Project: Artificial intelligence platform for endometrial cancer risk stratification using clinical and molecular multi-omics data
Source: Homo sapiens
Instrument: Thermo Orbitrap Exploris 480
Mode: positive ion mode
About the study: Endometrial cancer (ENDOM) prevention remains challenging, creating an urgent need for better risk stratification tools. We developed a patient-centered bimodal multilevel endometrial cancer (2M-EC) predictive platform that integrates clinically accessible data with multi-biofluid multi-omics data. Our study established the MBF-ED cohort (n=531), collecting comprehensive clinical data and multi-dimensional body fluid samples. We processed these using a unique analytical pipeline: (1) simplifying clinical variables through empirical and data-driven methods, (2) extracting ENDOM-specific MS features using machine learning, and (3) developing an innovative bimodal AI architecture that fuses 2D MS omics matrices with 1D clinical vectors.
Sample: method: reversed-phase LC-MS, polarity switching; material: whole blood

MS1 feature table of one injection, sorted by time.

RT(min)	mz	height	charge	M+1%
0.72	468.809	4.9e5	-	-
0.73	217.006	1.7e6	-	-
0.73	490.856	1.6e6	-	-
0.73	348.897	1.2e6	-	-
0.73	149.993	1.2e6	-	-
0.73	430.900	1.1e6	-	-
0.73	330.957	1.1e6	-	-
0.73	504.832	1.0e6	-	-
0.73	496.928	1.0e6	-	-
0.73	526.940	9.7e5	-	-
0.73	472.885	9.6e5	-	-
0.73	414.926	9.1e5	-	-
0.73	350.894	9.0e5	-	-
0.73	148.034	7.5e5	-	-
0.73	155.068	7.5e5	-	-
0.73	165.013	6.0e5	-	-
0.73	232.980	5.4e5	-	-
0.74	176.041	4.7e6	-	-
0.74	132.987	4.4e6	-	-
0.74	292.936	3.2e6	-	-
0.74	306.913	2.7e6	-	-
0.74	176.008	2.7e6	-	-
0.74	148.961	2.4e6	-	-
0.74	354.051	2.3e6	-	-
0.74	192.015	1.8e6	-	-
0.74	332.923	1.5e6	-	-
0.74	89.019	1.4e6	-	-
0.74	308.910	1.3e6	-	-
0.74	164.935	1.3e6	-	-
0.74	145.047	8.7e5	-	-
0.74	468.981	7.9e5	-	-
0.74	334.920	7.4e5	-	-
0.74	482.785	7.1e5	-	-
0.74	86.097	6.3e5	-	-
0.74	444.937	6.3e5	-	-
0.74	406.855	5.6e5	-	-
0.76	344.994	6.1e6	-	-
0.76	154.059	4.5e6	-	-
0.76	98.024	2.6e6	-	-
0.76	266.894	1.6e6	-	-
